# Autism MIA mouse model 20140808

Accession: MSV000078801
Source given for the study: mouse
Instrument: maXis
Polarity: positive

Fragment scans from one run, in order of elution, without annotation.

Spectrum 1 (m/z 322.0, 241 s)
	322.0   100
	278.0   55
	260.0   54
	308.0   46
	290.0   30
	246.0   24
	230.0   19
	228.0   14
	215.0   11
	154.0   9
	248.0   9
	320.1   9
	231.0   7
	261.0   5
	322.1   5
	291.0   5
	167.0   5
	322.2   4
	231.0   4
	320.3   4
	216.0   4
	262.0   4
	183.0   4
	322.3   4
	156.0   4
	217.9   4
	278.1   4
	186.0   3
	127.8   3
	309.0   3
	200.0   3
	322.2   3
	209.1   3
	294.0   3
	320.3   3
	192.0   3

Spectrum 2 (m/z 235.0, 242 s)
	235.0   100
	216.9   45
	198.9   34
	179.9   26
	182.9   22
	214.9   22
	208.9   20
	205.5   20
	167.0   19
	180.9   19
	187.5   19
	200.9   19
	165.9   19
	89.1   18
	195.9   18
	214.4   18
	231.9   18
	174.4   17
	204.0   17
	204.9   17
	100.0   17
	226.0   17
	130.1   16
	180.5   16
	170.4   16
	196.9   16
	194.8   15
	57.7   15
	178.9   15
	210.0   15
	213.5   15
	213.9   15
	217.1   15
	217.9   15
	218.2   15
	195.0   14

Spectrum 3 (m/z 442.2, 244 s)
	442.2   100
	419.2   95
	365.1   83
	401.2   58
	406.2   56
	387.1   54
	437.2   53
	383.2   52
	420.2   51
	409.2   48
	337.9   46
	407.2   45
	381.4   44
	408.0   44
	437.2   44
	393.0   43
	328.6   42
	399.0   42
	369.8   42
	421.2   42
	425.5   41
	359.9   38
	398.5   38
	417.0   37
	424.0   37
	434.6   37
	410.5   36
	438.2   36
	291.9   35
	386.4   35
	300.9   34
	377.3   34
	393.1   34
	424.2   34
	357.9   34
	368.0   34

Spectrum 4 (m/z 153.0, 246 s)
	134.9   100
	134.0   59
	141.5   54
	132.0   53
	127.9   52
	116.9   50
	123.5   46
	141.3   46
	117.0   44
	153.0   44
	153.1   43
	107.0   41
	153.1   41
	133.0   40
	48.8   34
	87.0   31
	59.7   29
	104.1   29
	132.9   26
	48.9   19
	145.8   14
	146.3   14

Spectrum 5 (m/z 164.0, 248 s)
	134.0   100
	125.0   71
	146.0   52
	143.0   32
	134.5   31
	153.0   23
	125.9   21
	135.0   21
	136.0   20
	102.6   19
	141.5   19
	135.0   19
	107.0   18
	117.0   18
	143.5   18
	98.0   17
	134.1   17
	145.5   17
	116.0   16
	164.0   16
	98.0   16
	126.0   15
	136.9   15
	139.0   15
	139.6   14
	126.0   14
	66.3   13
	156.0   13
	125.0   13
	155.5   13
	98.5   12
	107.5   12
	146.9   12
	134.9   12
	157.0   11
	128.0   11

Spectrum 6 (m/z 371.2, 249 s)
	354.9   100
	371.2   51
	371.2   46
	346.9   41
	368.9   34
	270.9   33
	302.9   33
	352.2   33
	247.3   31
	338.9   30
	346.4   30
	338.4   29
	290.9   28
	318.9   28
	330.4   28
	321.5   27
	350.4   27
	357.9   27
	359.9   27
	217.0   26
	296.4   26
	347.9   26
	310.3   26
	175.5   25
	312.9   25
	355.9   25
	134.9   24
	319.0   24
	346.0   24
	272.4   24
	327.2   24
	305.4   23
	327.9   23
	336.9   23
	342.9   23
	345.2   23

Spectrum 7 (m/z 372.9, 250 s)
	354.9   100
	371.2   66
	355.9   62
	318.9   58
	372.9   57
	320.9   40
	348.0   39
	339.4   30
	273.9   29
	334.9   29
	363.9   29
	359.2   29
	286.4   28
	297.4   28
	111.0   27
	311.9   27
	327.1   27
	342.9   27
	353.0   27
	371.1   27
	343.3   27
	357.9   27
	288.9   26
	336.9   26
	340.4   26
	354.7   26
	209.0   25
	337.4   25
	357.0   25
	359.9   25
	330.9   24
	337.9   24
	369.0   24
	314.9   24
	336.9   24
	340.5   24

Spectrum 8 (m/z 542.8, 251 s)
	446.9   100
	410.8   92
	507.5   91
	510.0   66
	466.9   63
	428.9   56
	483.4   53
	464.9   49
	368.9   48
	338.9   45
	467.5   45
	392.8   44
	102.1   43
	483.7   42
	510.5   42
	498.5   40
	421.5   40
	189.9   39
	369.2   39
	406.9   39
	425.0   39
	343.9   38
	406.4   38
	463.2   38
	446.3   37
	467.1   37
	476.8   37
	393.8   37
	221.0   36
	272.0   36
	445.1   36
	480.5   36
	498.8   36
	509.5   36
	446.6   35
	369.9   34

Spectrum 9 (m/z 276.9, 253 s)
	180.9   100
	199.0   65
	198.9   61
	195.9   58
	134.9   53
	234.9   50
	262.9   47
	116.9   41
	256.4   40
	233.6   37
	200.9   36
	192.9   34
	171.0   34
	234.4   34
	234.9   33
	165.9   33
	227.1   33
	238.3   33
	218.4   31
	242.9   31
	149.4   30
	242.9   30
	224.9   30
	277.0   30
	215.0   29
	217.9   29
	193.9   29
	255.4   29
	268.1   29
	189.0   28
	203.9   28
	277.2   28
	135.9   27
	194.9   27
	254.9   27
	157.8   27

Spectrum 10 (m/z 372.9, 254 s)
	354.9   100
	372.9   75
	248.0   32
	335.1   32
	372.9   31
	295.6   30
	309.4   30
	180.9   30
	361.9   29
	346.9   29
	172.5   28
	353.4   28
	309.1   27
	322.4   27
	239.9   27
	337.9   26
	352.9   25
	315.2   23
	285.4   23
	295.4   23
	341.5   23
	268.3   22
	330.9   22
	321.9   21
	322.4   21
	362.9   21
	336.9   20
	357.2   20
	199.0   20
	309.9   20
	318.9   20
	347.9   20
	248.9   20
	251.2   20
	345.9   20
	123.2   19

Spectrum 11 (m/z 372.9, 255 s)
	354.9   100
	355.9   54
	372.9   48
	336.9   47
	356.9   42
	371.2   41
	320.5   38
	324.9   32
	288.7   31
	318.9   31
	345.9   31
	297.9   30
	363.9   30
	212.9   29
	248.4   29
	322.4   29
	330.9   29
	341.4   29
	307.1   28
	331.4   28
	312.4   28
	343.3   27
	232.9   27
	319.9   26
	338.9   26
	343.2   26
	356.5   26
	359.0   26
	159.1   26
	347.2   26
	317.1   25
	131.3   24
	147.1   24
	181.0   24
	314.9   24
	359.3   24

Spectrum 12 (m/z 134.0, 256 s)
	134.0   100
	125.0   81
	107.0   52
	116.0   36
	125.6   31
	98.0   29
	116.9   27
	109.0   25
	73.9   25
	67.3   24
	123.0   24
	117.0   22
	83.5   19
	116.5   19
	117.5   17
	108.7   10
	134.2   10
	112.9   9
	127.3   9
	108.9   7
	120.9   5

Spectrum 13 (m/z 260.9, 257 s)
	244.9   100
	235.0   70
	231.9   66
	50.1   52
	214.9   50
	194.9   49
	134.5   48
	213.9   47
	112.0   41
	180.9   39
	227.4   39
	234.9   39
	253.9   39
	165.0   38
	193.9   38
	210.9   37
	200.0   37
	101.4   36
	166.9   36
	216.9   36
	225.9   36
	234.9   36
	245.9   35
	107.5   34
	182.9   34
	254.4   34
	224.4   34
	125.0   32
	212.9   32
	229.4   32
	204.9   31
	219.9   31
	236.9   31
	242.9   31
	231.4   30
	251.1   30

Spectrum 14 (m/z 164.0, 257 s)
	134.0   100
	125.0   47
	143.0   46
	134.9   36
	127.3   31
	156.0   31
	136.0   30
	107.0   27
	97.4   26
	145.5   26
	50.5   25
	118.9   25
	134.0   25
	151.0   25
	98.5   24
	60.8   24
	162.0   24
	117.0   23
	54.9   22
	116.0   22
	123.1   22
	141.0   22
	107.0   21
	130.5   20
	135.5   20
	117.9   20
	126.0   20
	132.1   19
	116.1   18
	132.0   18
	148.0   18
	127.9   18
	116.4   17
	135.0   17
	139.0   16
	62.5   15

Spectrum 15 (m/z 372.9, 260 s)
	354.9   100
	371.2   83
	336.9   76
	180.9   71
	372.9   69
	355.9   56
	280.4   53
	333.9   51
	245.9   50
	254.8   50
	336.9   48
	348.5   46
	310.9   44
	335.9   43
	296.1   43
	350.2   43
	318.8   41
	331.4   41
	277.0   39
	329.5   39
	319.2   38
	323.1   38
	319.9   37
	337.9   37
	353.6   37
	303.4   36
	311.9   36
	230.9   35
	347.9   35
	181.9   35
	351.9   35
	343.9   34
	345.5   34
	353.0   34
	306.9   33
	312.9   33

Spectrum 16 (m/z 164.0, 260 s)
	134.0   100
	143.0   92
	125.0   40
	116.0   36
	89.0   30
	107.0   28
	126.5   26
	134.9   25
	125.5   24
	68.1   24
	98.0   23
	130.0   23
	157.0   22
	77.6   21
	119.0   21
	159.0   21
	96.0   20
	95.1   20
	118.9   20
	134.5   19
	164.0   19
	119.2   19
	64.7   19
	108.2   19
	116.9   19
	139.0   18
	112.0   18
	126.0   17
	133.9   17
	134.1   16
	155.0   16
	161.5   16
	123.4   16
	134.0   16
	142.0   16
	145.0   15

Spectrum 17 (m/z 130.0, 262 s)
	102.0   100
	116.0   96
	130.1   87
	100.0   85
	106.5   85
	117.9   81
	116.9   67
	90.9   65
	88.5   61

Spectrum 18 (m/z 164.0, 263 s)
	134.0   100
	125.0   80
	143.0   78
	116.0   61
	98.0   58
	134.9   39
	107.0   38
	116.9   33
	104.0   32
	48.7   30
	112.0   28
	144.0   28
	152.0   28
	164.1   28
	122.5   26
	156.0   26
	147.1   25
	135.0   25
	124.0   24
	150.9   24
	134.5   24
	146.0   22
	146.9   22
	69.6   22
	125.5   21
	152.9   21
	117.9   21
	146.0   20
	116.5   19
	109.9   19
	125.0   19
	148.1   18
	132.0   16
	140.5   16
	62.0   15
	140.0   15

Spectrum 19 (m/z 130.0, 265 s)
	115.5   100
	109.0   92
	73.5   91
	116.9   91
	106.5   89
	72.2   86
	78.5   76
	94.8   75
	100.9   75
	97.5   71
	111.0   68
	89.0   65
	130.2   62

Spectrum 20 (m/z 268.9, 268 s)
	249.0   100
	216.9   95
	234.9   78
	213.4   52
	136.9   47
	268.9   45
	229.4   42
	229.9   42
	253.9   42
	256.9   42
	219.9   41
	250.0   40
	257.9   40
	213.4   38
	218.9   38
	251.0   38
	134.9   37
	180.9   37
	184.9   37
	198.9   37
	250.9   37
	266.9   37
	237.0   36
	247.0   36
	196.9   35
	267.0   35
	232.9   34
	222.9   34
	249.9   34
	199.9   33
	157.0   32
	217.0   32
	269.3   32
	99.0   31
	219.0   31
	254.9   31

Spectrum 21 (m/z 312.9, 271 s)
	294.9   100
	312.9   73
	299.9   63
	276.9   55
	278.9   53
	258.9   45
	296.9   37
	309.5   33
	260.9   30
	300.4   30
	281.9   29
	264.4   28
	290.9   28
	253.9   27
	277.9   27
	178.8   26
	69.8   25
	155.5   25
	223.7   25
	237.9   25
	300.9   25
	207.0   25
	208.3   25
	294.9   25
	252.4   24
	298.9   24
	244.4   24
	259.2   24
	263.9   24
	271.4   24
	206.9   23
	279.4   23
	291.4   23
	201.9   23
	258.9   23
	291.9   23

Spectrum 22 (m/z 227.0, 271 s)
	185.0   100
	175.0   35
	139.0   34
	149.1   30
	174.1   30
	195.4   29
	86.2   27
	194.4   27
	173.9   25
	139.0   25
	183.4   24
	134.9   23
	95.0   22
	164.9   22
	208.0   22
	214.5   22
	157.0   21
	185.6   21
	222.9   21
	141.0   21
	167.0   21
	167.9   20
	205.5   20
	217.5   20
	190.9   19
	227.0   19
	140.0   18
	64.3   18
	210.0   18
	140.0   17
	162.9   17
	129.0   17
	192.8   17
	185.9   16
	85.9   16
	153.1   15

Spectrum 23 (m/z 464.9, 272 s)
	392.9   100
	464.9   89
	443.9   65
	408.5   63
	383.3   56
	396.9   56
	369.4   55
	414.9   55
	350.9   53
	407.8   53
	452.5   53
	398.5   51
	433.9   51
	440.5   51
	321.1   50
	392.2   50
	331.4   50
	344.8   50
	391.8   50
	320.9   49
	428.9   49
	443.3   49
	338.9   48
	360.4   48
	273.9   47
	364.5   46
	372.8   46
	380.4   46
	385.8   46
	332.9   45
	352.9   45
	384.4   45
	399.3   45
	301.8   43
	382.8   43
	230.9   42

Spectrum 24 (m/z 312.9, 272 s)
	294.9   100
	276.9   94
	312.9   83
	295.9   60
	296.9   59
	278.9   57
	296.9   50
	258.9   44
	211.0   41
	291.4   41
	243.9   39
	177.9   38
	212.1   38
	285.9   36
	256.9   36
	160.1   35
	243.4   34
	93.7   33
	250.4   33
	198.9   32
	262.4   32
	268.9   32
	300.4   32
	224.9   31
	249.0   31
	264.4   31
	272.6   31
	212.8   30
	248.9   29
	286.9   29
	304.4   29
	232.9   29
	273.4   29
	261.9   28
	295.0   28
	301.4   28

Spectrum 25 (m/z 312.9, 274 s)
	294.9   100
	276.9   66
	312.9   62
	295.0   28
	273.9   28
	165.9   27
	225.6   26
	298.9   25
	260.9   24
	183.9   23
	242.9   23
	300.4   23
	198.9   23
	281.9   22
	297.9   22
	245.9   22
	271.4   22
	290.9   22
	232.9   21
	230.9   21
	238.9   21
	278.9   21
	300.9   20
	251.9   20
	296.9   20
	302.9   20
	295.9   19
	274.9   19
	291.9   19
	292.9   19
	214.9   18
	266.9   18
	133.6   18
	154.9   18
	229.9   18
	243.9   18

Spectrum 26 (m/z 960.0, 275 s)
	960.0   100
	865.6   29
	833.5   28
	830.7   26
	872.1   25
	876.6   23
	647.3   20
	854.7   20
	702.8   19
	932.3   17
	152.5   16
	900.3   16
	840.0   15
	417.3   15
	908.8   15
	651.7   14
	922.0   13
	670.3   13
	960.1   13
	418.9   12
	694.9   11
	854.6   11
	796.6   11
	621.2   10
	881.4   9
	913.6   7
	877.6   7
	951.8   4

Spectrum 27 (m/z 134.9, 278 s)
	116.0   100
	107.0   95
	134.9   64
	116.9   61
	98.0   54
	125.0   52
	126.0   46
	122.4   31
	135.0   31
	123.5   30
	117.0   28
	118.9   27
	49.3   25
	120.9   25
	125.5   25
	98.0   24
	72.6   24
	121.0   22
	108.0   22
	104.9   19
	105.9   19
	105.5   18
	121.9   17
	110.8   16
	74.5   16
	117.9   16
	116.2   9
	134.8   8
	113.1   7
	126.1   5

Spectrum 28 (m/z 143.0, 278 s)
	143.0   100
	134.0   91
	107.0   68
	116.0   36
	125.0   26
	98.0   23
	133.0   23
	133.0   22
	89.0   21
	108.0   20
	62.4   18
	135.0   18
	130.6   18
	135.0   18
	78.9   16
	116.5   16
	127.0   13
	143.2   10
	100.1   8
	125.0   6
	141.1   5
	143.2   4
	111.3   4

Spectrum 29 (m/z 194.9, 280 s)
	134.0   100
	139.0   59
	175.0   50
	185.0   50
	133.0   45
	170.9   45
	99.0   44
	168.0   43
	157.9   42
	116.9   41
	136.9   41
	127.9   39
	143.0   39
	181.0   38
	134.9   37
	175.0   37
	107.4   36
	132.9   36
	193.1   35
	193.0   34
	172.0   33
	173.0   33
	176.9   32
	117.9   32
	78.0   31
	173.0   29
	61.4   28
	154.9   26
	139.0   24
	132.9   23
	157.0   22
	194.9   15
	156.3   14
	176.0   14
	161.0   11

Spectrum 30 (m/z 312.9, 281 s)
	294.9   100
	276.9   77
	312.9   71
	296.9   45
	277.9   40
	295.2   33
	269.9   31
	135.0   30
	295.9   30
	301.4   29
	184.9   27
	243.9   27
	99.7   27
	141.4   27
	299.9   27
	203.1   26
	239.0   26
	234.6   26
	291.4   26
	201.9   24
	277.0   24
	271.2   23
	274.1   23
	264.9   23
	118.7   22
	262.9   22
	196.4   21
	208.9   21
	177.9   21
	264.4   21
	265.4   21
	278.9   21
	259.9   20
	293.1   20
	309.4   20
	251.9   20

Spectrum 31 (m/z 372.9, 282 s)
	354.9   100
	355.9   43
	318.9   35
	356.9   35
	336.9   32
	315.8   25
	370.9   23
	212.9   22
	133.8   21
	342.3   21
	264.9   21
	287.2   21
	262.4   20
	276.4   20
	349.4   20
	320.9   20
	321.2   20
	328.5   20
	350.9   19
	344.4   19
	248.4   18
	343.2   18
	338.9   18
	348.4   18
	180.9   18
	336.9   18
	174.9   17
	353.7   17
	372.9   17
	336.9   17
	352.9   16
	297.9   16
	315.5   16
	318.9   16
	231.9   16
	310.1   16

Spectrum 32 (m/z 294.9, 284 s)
	260.9   100
	244.4   54
	125.0   52
	276.9   51
	282.9   50
	200.0   49
	244.4   47
	234.0   46
	223.5   46
	272.9   46
	273.9   45
	249.2   44
	294.9   41
	252.9   40
	264.0   39
	193.1   38
	206.9   38
	223.9   38
	269.9   36
	216.9   35
	236.9   35
	234.9   34
	254.9   34
	280.9   34
	283.9   34
	153.0   33
	276.9   33
	288.9   33
	69.3   32
	186.9   32
	274.9   32
	295.2   32
	108.8   32
	276.0   32
	237.4   31
	63.8   30

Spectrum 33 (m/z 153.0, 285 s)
	153.0   100
	134.9   70
	143.0   55
	134.0   45
	112.0   35
	93.9   35
	129.0   34
	111.0   34
	136.9   32
	132.0   30
	108.0   29
	135.0   28
	108.1   27
	100.2   26
	116.9   24
	86.1   21
	113.0   15
	136.8   15
	129.0   13
	71.8   6
	133.3   6
	93.9   5

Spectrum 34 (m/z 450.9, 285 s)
	414.9   100
	428.2   58
	397.4   54
	391.0   53
	348.9   50
	352.8   49
	401.4   49
	370.2   48
	382.4   47
	397.9   47
	391.4   44
	316.9   41
	400.9   40
	423.8   40
	370.9   38
	378.8   38
	432.9   37
	394.8   35
	412.8   35
	347.8   34
	393.8   34
	354.9   33
	370.9   33
	398.9   33
	450.9   33
	388.8   32
	434.9   32
	375.8   32
	360.8   31
	416.8   31
	415.8   30
	448.9   30
	434.9   29
	324.0   28
	356.3   28
	434.8   28

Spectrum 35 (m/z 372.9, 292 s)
	354.9   100
	372.9   57
	336.9   56
	355.9   39
	355.9   37
	272.9   29
	343.4   29
	345.9   27
	347.9   27
	268.9   26
	347.4   26
	273.8   25
	278.4   25
	299.4   25
	355.9   25
	222.1   25
	225.0   25
	180.9   23
	357.4   23
	203.9   23
	276.9   22
	182.9   22
	201.0   21
	329.9   21
	343.1   21
	358.9   21
	326.8   20
	167.9   20
	248.9   20
	345.1   19
	155.9   19
	319.9   19
	337.9   19
	193.0   18
	373.1   18
	173.8   18

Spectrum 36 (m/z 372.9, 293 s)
	354.9   100
	356.9   48
	346.9   33
	318.9   31
	290.9   29
	336.9   24
	176.9   24
	301.4   24
	310.9   24
	257.9   21
	336.9   20
	355.9   20
	359.9   20
	129.1   20
	309.4   20
	351.4   19
	360.8   19
	251.4   19
	308.4   19
	59.6   18
	278.9   18
	354.8   18
	333.4   18
	368.0   18
	332.9   17
	348.4   17
	354.8   17
	371.1   17
	252.3   17
	320.9   17
	180.9   15
	358.7   15
	372.9   15
	303.2   13
	319.9   13
	337.9   13

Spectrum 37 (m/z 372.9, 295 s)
	354.9   100
	336.9   73
	356.9   40
	372.9   39
	307.2   31
	103.0   28
	355.9   28
	319.9   27
	344.9   27
	181.0   26
	56.3   25
	355.9   25
	70.8   25
	295.9   25
	313.9   25
	330.4   25
	350.9   25
	322.9   23
	333.2   23
	327.4   22
	213.2   21
	217.0   21
	309.8   21
	353.9   21
	329.2   20
	46.6   20
	271.9   20
	307.4   20
	199.0   19
	253.9   19
	313.2   19
	316.2   19
	318.9   19
	338.9   19
	343.9   19
	347.9   19

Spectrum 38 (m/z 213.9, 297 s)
	134.0   100
	107.0   46
	116.0   37
	125.0   37
	143.0   37
	165.0   31
	173.0   29
	164.0   24
	126.0   19
	195.0   14
	167.0   14
	135.0   12
	59.5   12
	152.9   12
	175.0   12
	168.9   11
	134.5   11
	142.9   11
	173.5   11
	136.0   11
	201.9   11
	108.0   10
	126.0   10
	137.0   10
	156.0   10
	107.5   10
	118.9   10
	150.8   10
	166.0   10
	174.0   10
	135.0   9
	152.0   9
	157.0   9
	135.0   9
	143.5   9
	194.9   9

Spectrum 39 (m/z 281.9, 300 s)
	230.9   100
	263.9   82
	193.9   61
	206.9   59
	268.9   56
	234.9   52
	248.9   51
	252.4   50
	203.9   48
	269.9   48
	246.9   47
	227.9   46
	212.9   45
	185.9   44
	226.9   44
	256.9   44
	252.9   43
	116.9   42
	277.9   42
	136.1   41
	270.4   41
	273.4   41
	205.9   40
	213.4   39
	245.9   38
	264.9   38
	155.0   38
	253.0   38
	276.9   38
	282.1   38
	215.4   37
	264.0   36
	101.9   35
	226.1   34
	255.9   34
	49.2   33

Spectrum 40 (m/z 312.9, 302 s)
	294.9   100
	276.9   89
	258.9   69
	277.9   52
	258.9   40
	296.9   39
	294.8   37
	262.4   35
	286.9   35
	131.9   34
	291.9   34
	300.0   34
	300.4   34
	300.9   34
	197.9   33
	261.4   33
	295.9   33
	300.1   33
	270.9   33
	169.5   32
	274.9   32
	280.1   32
	284.4   32
	297.9   29
	304.9   29
	259.9   29
	291.4   29
	310.9   29
	246.9   28
	272.9   28
	274.4   28
	275.9   28
	119.6   28
	260.9   28
	292.0   27
	312.9   27
